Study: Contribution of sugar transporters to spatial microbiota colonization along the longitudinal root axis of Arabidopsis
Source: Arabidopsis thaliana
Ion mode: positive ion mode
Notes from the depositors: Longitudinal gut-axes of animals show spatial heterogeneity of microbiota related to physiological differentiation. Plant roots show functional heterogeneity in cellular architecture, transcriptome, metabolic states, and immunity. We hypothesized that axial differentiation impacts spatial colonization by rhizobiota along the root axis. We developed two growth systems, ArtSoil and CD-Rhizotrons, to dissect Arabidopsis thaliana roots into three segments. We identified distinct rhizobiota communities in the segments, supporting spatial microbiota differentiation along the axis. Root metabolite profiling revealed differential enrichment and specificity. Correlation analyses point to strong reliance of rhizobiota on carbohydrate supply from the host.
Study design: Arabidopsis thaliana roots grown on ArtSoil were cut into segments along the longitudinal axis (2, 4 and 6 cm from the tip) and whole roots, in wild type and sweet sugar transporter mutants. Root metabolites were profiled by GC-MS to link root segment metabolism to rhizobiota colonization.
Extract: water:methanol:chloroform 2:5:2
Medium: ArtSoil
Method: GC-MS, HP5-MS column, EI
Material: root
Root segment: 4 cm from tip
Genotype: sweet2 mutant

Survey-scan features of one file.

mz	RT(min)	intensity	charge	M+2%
299.1	8.65	8.4e6	-	-
73.1	8.65	1.4e6	1	8
147.1	8.65	4.7e5	1	10
133.0	8.65	4.1e5	1	-
191.0	8.65	3.2e5	1	-
225.0	8.65	2.7e5	1	-
205.1	8.65	1.7e5	1	-
135.0	8.65	1.5e5	1	30
189.0	8.65	9.4e4	-	-
115.0	8.65	5.8e4	-	-
119.0	8.65	5.5e4	-	-
177.0	8.65	4.5e4	-	-
253.0	8.65	3.8e4	1	-
121.0	8.65	3.7e4	1	29
105.0	8.65	2.6e4	-	-
132.1	8.65	2.3e4	-	-
190.0	8.65	2.3e4	-	-
167.0	8.65	1.9e4	1	-
197.0	8.65	1.5e4	1	-
107.0	8.65	1.4e4	1	21
61.0	8.65	1.4e4	1	-
178.0	8.65	1.3e4	-	-
145.0	8.65	1.3e4	-	-
116.0	8.65	1.2e4	-	-
89.0	8.65	1.2e4	-	-
175.0	8.65	1.0e4	-	-
300.1	8.66	3.0e6	-	-
314.1	8.66	2.3e6	1	14
301.1	8.66	1.7e6	1	5
283.0	8.66	7.0e5	1	15
207.0	8.66	5.7e5	1	17
193.0	8.66	3.9e5	1	22
211.0	8.66	2.7e5	1	9
131.0	8.66	1.2e5	-	-
269.0	8.66	8.6e4	1	13
227.0	8.66	8.5e4	1	7
151.0	8.66	8.3e4	1	13
221.1	8.66	7.8e4	1	21
180.9	8.66	5.6e4	1	23
179.0	8.66	4.4e4	1	-
165.0	8.66	3.6e4	1	-
267.0	8.66	3.4e4	1	-
255.0	8.66	2.9e4	1	13
163.0	8.66	2.1e4	1	-
239.0	8.66	1.2e4	1	30
120.0	8.66	1.1e4	-	-
71.1	8.73	1.4e4	-	-
85.1	8.73	1.1e4	-	-
183.0	8.79	1.7e4	-	-
71.1	8.79	1.4e4	-	-
180.0	8.83	1.4e4	1	8
158.1	8.87	4.2e4	1	5
142.1	8.91	2.1e4	1	6
174.1	9.02	4.4e4	1	10
248.1	9.03	1.1e4	-	-
73.1	9.03	7.4e4	1	-
148.1	9.03	5.4e4	-	-
149.0	9.03	3.0e4	1	4
172.0	9.03	1.2e4	-	-
247.1	9.04	3.7e4	-	-
341.0	9.09	3.5e4	1	25
429.1	9.09	1.8e4	1	-
71.1	9.14	2.4e4	-	-
85.1	9.14	1.7e4	-	-
184.0	9.32	1.2e4	1	-
245.0	9.38	1.1e4	1	10
215.1	9.51	4.3e4	1	6
132.0	9.51	1.3e4	-	-
73.1	9.51	5.5e4	-	-
145.1	9.51	3.6e5	1	-
115.1	9.51	3.4e5	1	9
97.1	9.51	3.2e5	1	4
127.1	9.51	1.9e5	-	-
129.1	9.51	1.4e5	1	18
69.1	9.51	1.0e5	-	-
111.1	9.51	7.9e4	1	29
128.1	9.51	6.7e4	-	-
109.1	9.51	6.6e4	-	-
72.1	9.51	4.5e4	-	-
71.1	9.51	4.2e4	-	-
83.1	9.51	3.1e4	-	-
87.1	9.51	2.6e4	1	23
201.2	9.51	2.5e4	1	3
85.1	9.51	2.1e4	-	-
114.1	9.51	2.1e4	-	-
84.1	9.51	2.0e4	-	-
95.1	9.51	1.5e4	-	-
110.1	9.51	1.4e4	-	-
96.1	9.51	1.4e4	-	-
70.1	9.51	1.3e4	-	-
82.1	9.51	1.1e4	-	-
193.0	9.60	1.5e4	1	9
204.1	9.60	2.5e5	1	10
218.1	9.60	1.5e5	1	8
73.1	9.60	9.7e4	1	-
100.1	9.60	2.8e4	-	-
188.1	9.60	2.5e4	-	-
278.1	9.60	1.8e4	1	15
306.1	9.60	1.1e4	1	16
116.0	9.60	1.1e4	-	-
156.1	9.64	5.4e4	1	4
141.1	9.72	1.2e4	1	-
201.1	9.83	2.3e4	1	6
218.1	9.90	1.2e5	-	-
219.1	9.90	1.1e5	1	11
73.1	9.90	1.0e5	1	-
117.1	9.90	6.0e4	1	6
291.1	9.90	4.7e4	-	-
292.1	9.90	3.0e4	-	-
101.1	9.90	2.8e4	1	15
129.0	9.90	1.4e4	-	-
100.1	9.90	1.4e4	-	-
293.1	9.90	1.1e4	-	-
130.0	9.90	1.0e4	-	-
128.1	9.90	1.8e4	-	-
71.1	9.91	8.9e4	1	-
85.1	9.91	7.1e4	1	7
70.1	9.91	1.7e4	-	-
84.1	9.91	1.3e4	-	-
113.1	9.91	1.3e4	-	-
98.1	9.91	1.2e4	-	-
126.1	9.91	1.1e4	-	-
99.1	9.91	2.0e4	-	-
198.2	9.91	1.3e4	-	-
221.1	9.99	2.7e4	1	13
201.2	10.03	2.8e4	1	6
145.1	10.04	1.1e4	-	-
220.1	10.07	1.1e4	1	12
160.0	10.22	1.5e4	1	-
218.1	10.39	2.6e4	1	10
243.1	10.46	1.8e4	1	11
224.1	10.57	1.1e4	1	-
211.0	10.79	1.3e4	1	8
281.0	10.89	1.4e4	1	22
71.1	10.92	1.0e4	-	-
73.1	10.92	7.7e4	1	-
133.0	10.92	1.3e4	-	-
233.1	10.92	3.5e4	1	11
245.1	10.92	1.9e4	1	12
189.1	10.92	1.5e4	-	-
190.1	10.92	1.2e4	-	-
191.1	10.92	1.0e4	1	10
174.1	11.02	1.2e4	-	-
73.1	11.03	4.1e4	-	-
117.1	11.03	2.4e4	1	10
116.1	11.03	1.5e4	-	-
159.1	11.11	1.3e5	1	5
73.1	11.11	8.3e4	1	-
155.1	11.11	7.2e4	1	5
83.1	11.11	6.9e4	1	4
97.1	11.11	6.6e4	1	7
216.1	11.11	4.9e4	1	6
245.1	11.11	4.1e4	1	8
69.0	11.11	3.3e4	-	-
139.1	11.11	2.7e4	1	26
117.0	11.11	2.7e4	1	10
213.1	11.11	1.7e4	-	-
111.1	11.11	1.6e4	1	-
229.1	11.11	1.1e4	1	-
215.1	11.11	4.1e4	-	-
143.0	11.11	4.0e4	1	25
231.1	11.11	2.0e4	1	7
125.1	11.11	1.7e4	-	-
129.0	11.11	1.3e4	-	-
176.1	11.23	1.3e4	1	11
217.1	11.23	1.6e4	-	-
232.1	11.25	2.4e5	1	10
218.1	11.25	4.5e4	1	10
100.1	11.25	3.5e4	1	7
202.0	11.25	1.9e4	1	29
188.1	11.25	1.8e4	-	-
117.0	11.25	1.1e4	-	-
73.1	11.25	1.2e5	1	-
156.1	11.27	3.0e5	1	5
258.1	11.27	3.4e4	1	10
230.1	11.27	2.5e4	1	-
174.1	11.33	1.7e5	1	8
304.1	11.33	5.3e4	1	16
86.0	11.33	1.1e4	-	-
155.1	11.39	3.9e4	1	-
159.1	11.39	1.7e4	1	7
231.1	11.39	1.6e4	1	6
157.0	11.39	1.4e4	1	-
115.1	11.39	1.1e4	-	-
173.1	11.39	5.1e4	1	7
97.1	11.39	3.7e4	1	19
117.0	11.39	2.7e4	1	9
229.1	11.39	2.0e4	1	-
245.1	11.39	1.8e4	1	8
83.1	11.39	1.5e4	-	-
213.1	11.39	1.4e4	1	-
111.1	11.39	1.1e4	1	-
66.0	11.43	1.1e4	-	-
73.1	11.46	6.4e4	1	-
263.2	11.46	3.5e5	1	6
278.2	11.46	5.6e4	1	7
239.0	11.51	2.2e4	1	11
342.1	11.51	1.2e4	1	16
221.1	11.62	1.6e4	1	14
217.1	11.69	1.1e4	1	11
